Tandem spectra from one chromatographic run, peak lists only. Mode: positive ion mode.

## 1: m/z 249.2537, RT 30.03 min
LARGE (over 15%) | 118.105 132.108
SMALL (up to 15%) | 189.191 231.182

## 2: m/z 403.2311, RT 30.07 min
LARGE (over 15%) | 283.273 284.277 329.117 385.284
SMALL (up to 15%) | 343.045 361.089 384.374 386.240

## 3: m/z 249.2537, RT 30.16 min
LARGE (over 15%) | 118.150 132.112
SMALL (up to 15%) | 231.120

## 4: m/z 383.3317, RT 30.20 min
LARGE (over 15%) | 253.247 295.144 323.119 327.093 365.245
SMALL (up to 15%) | 123.073 137.111 163.197 239.143 247.173 251.086 267.191 281.098 301.221 309.208 325.131 341.204 347.187

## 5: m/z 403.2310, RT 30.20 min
LARGE (over 15%) | 283.264 284.267
SMALL (up to 15%) | 384.229

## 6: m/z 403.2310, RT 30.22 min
LARGE (over 15%) | 283.259 284.252 329.070 385.269 403.234
SMALL (up to 15%) | 343.261 359.103 361.210 384.261 386.183

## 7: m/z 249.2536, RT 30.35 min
LARGE (over 15%) | 118.132 132.103
SMALL (up to 15%) | 231.153

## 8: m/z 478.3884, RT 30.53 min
LARGE (over 15%) | 418.218 460.434 461.301 478.384
SMALL (up to 15%) | 364.144 365.165 391.299 393.243 415.340 419.221 420.236 421.215 433.489 434.401 435.193 442.414 443.270 459.483

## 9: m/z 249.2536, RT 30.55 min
LARGE (over 15%) | 118.136 132.089
SMALL (up to 15%) | 231.186

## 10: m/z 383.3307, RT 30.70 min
LARGE (over 15%) | 253.136 295.189 323.201 327.077 365.277
SMALL (up to 15%) | 137.167 157.192 247.271 251.100 271.210 281.164 301.219 309.243 325.175 337.231 339.140 347.226 366.313

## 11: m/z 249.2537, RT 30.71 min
LARGE (over 15%) | 118.117 132.105
SMALL (up to 15%) | 231.155

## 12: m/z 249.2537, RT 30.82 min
LARGE (over 15%) | 118.146 132.112
SMALL (up to 15%) | 231.148

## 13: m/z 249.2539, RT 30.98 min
LARGE (over 15%) | 118.157 132.120
SMALL (up to 15%) | 231.162

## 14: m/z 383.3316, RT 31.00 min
LARGE (over 15%) | 253.083 295.141 323.186 327.117 365.239
SMALL (up to 15%) | 137.050 157.190 163.091 210.987 247.258 251.252 301.209 309.230 324.378 325.128 337.276 347.208 366.170

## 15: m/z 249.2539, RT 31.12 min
LARGE (over 15%) | 118.120 132.107
SMALL (up to 15%) | 231.124

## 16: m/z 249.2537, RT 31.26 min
LARGE (over 15%) | 118.140 132.141
SMALL (up to 15%) | 231.143

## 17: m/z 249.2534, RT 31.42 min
LARGE (over 15%) | 118.106 132.105
SMALL (up to 15%) | 231.136

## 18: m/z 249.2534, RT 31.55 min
LARGE (over 15%) | 118.110 132.160
SMALL (up to 15%) | 231.142

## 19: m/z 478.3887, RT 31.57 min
LARGE (over 15%) | 393.245 417.499 418.281 419.227 421.276 442.394 443.287 460.437 461.317
SMALL (up to 15%) | 390.351 391.317 415.473 420.196 433.407 434.399 435.274 437.284 469.679

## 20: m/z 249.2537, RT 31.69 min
LARGE (over 15%) | 118.093 132.114
SMALL (up to 15%) | 231.125

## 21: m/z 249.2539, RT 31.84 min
LARGE (over 15%) | 118.118 132.104
SMALL (up to 15%) | 231.118

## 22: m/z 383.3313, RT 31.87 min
LARGE (over 15%) | 383.336
SMALL (up to 15%) | 137.062 157.138 239.156 247.257 253.231 267.121 295.198 301.214 309.331 323.215 325.068 327.107 337.269 341.197 347.287 365.262 366.146

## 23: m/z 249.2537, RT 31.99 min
LARGE (over 15%) | 118.151 132.121
SMALL (up to 15%) | 231.155

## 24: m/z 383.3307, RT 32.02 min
LARGE (over 15%) | 383.327
SMALL (up to 15%) | 123.050 137.029 157.179 163.117 209.115 239.294 247.213 253.139 295.145 301.170 309.243 323.173 325.122 327.098 347.135 365.245 366.108

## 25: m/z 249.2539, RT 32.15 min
LARGE (over 15%) | 118.129 132.161
SMALL (up to 15%) | 231.165

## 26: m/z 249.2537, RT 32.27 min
LARGE (over 15%) | 118.153 132.154
SMALL (up to 15%) | 231.140

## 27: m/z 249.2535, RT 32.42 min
LARGE (over 15%) | 118.127 132.130
SMALL (up to 15%) | 231.147

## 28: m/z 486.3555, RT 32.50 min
LARGE (over 15%) | 104.008 121.066 133.087 136.835 250.032 265.140 290.781 301.153 315.182 351.180 417.157 465.130 468.358

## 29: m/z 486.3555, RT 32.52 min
LARGE (over 15%) | 399.252 401.042 426.164 451.290 468.351 469.279
SMALL (up to 15%) | 356.253 396.236 398.143 411.227 423.274 425.278 428.227 440.501 441.442 442.426 450.236 477.657

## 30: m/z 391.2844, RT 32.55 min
LARGE (over 15%) | 114.128 149.020 150.009 167.078 279.125 280.152 374.215 375.181
SMALL (up to 15%) | 168.127 195.200 261.073 262.108 331.990 333.149 334.262 348.298 357.210 373.238

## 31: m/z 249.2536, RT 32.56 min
LARGE (over 15%) | 118.123 132.122
SMALL (up to 15%) | 203.235 231.130

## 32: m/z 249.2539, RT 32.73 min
LARGE (over 15%) | 118.108 132.139
SMALL (up to 15%) | 231.136

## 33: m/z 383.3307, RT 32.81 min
LARGE (over 15%) | 253.234 295.241 323.162 327.125 365.258
SMALL (up to 15%) | 123.125 136.972 157.077 239.155 247.261 251.124 267.111 281.191 301.277 309.204 325.150 337.257 366.233

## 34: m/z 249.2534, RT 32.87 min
LARGE (over 15%) | 118.113 132.104
SMALL (up to 15%) | 231.118

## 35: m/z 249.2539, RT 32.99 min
LARGE (over 15%) | 118.118 132.135
SMALL (up to 15%) | 231.143

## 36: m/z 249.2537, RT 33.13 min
LARGE (over 15%) | 118.124 132.142
SMALL (up to 15%) | 231.143

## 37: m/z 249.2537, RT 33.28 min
LARGE (over 15%) | 118.104 132.129
SMALL (up to 15%) | 189.100 231.127

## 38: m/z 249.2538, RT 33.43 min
LARGE (over 15%) | 118.116 132.122
SMALL (up to 15%) | 189.049 231.126

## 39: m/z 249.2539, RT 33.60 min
LARGE (over 15%) | 118.100 132.148
SMALL (up to 15%) | 231.148

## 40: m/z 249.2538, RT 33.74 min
LARGE (over 15%) | 118.126 132.096
SMALL (up to 15%) | 231.135

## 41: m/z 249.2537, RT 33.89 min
LARGE (over 15%) | 118.121 132.105
SMALL (up to 15%) | 189.109 231.141

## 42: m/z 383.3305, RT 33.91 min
LARGE (over 15%) | 383.335
SMALL (up to 15%) | 123.110 137.108 239.237 247.243 251.081 253.199 267.198 295.206 301.148 309.207 323.141 325.213 327.133 341.284 347.222 365.255 366.222

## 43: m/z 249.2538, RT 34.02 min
LARGE (over 15%) | 118.131 132.113
SMALL (up to 15%) | 231.131

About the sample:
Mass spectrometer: LTQ Velos ETD
Sample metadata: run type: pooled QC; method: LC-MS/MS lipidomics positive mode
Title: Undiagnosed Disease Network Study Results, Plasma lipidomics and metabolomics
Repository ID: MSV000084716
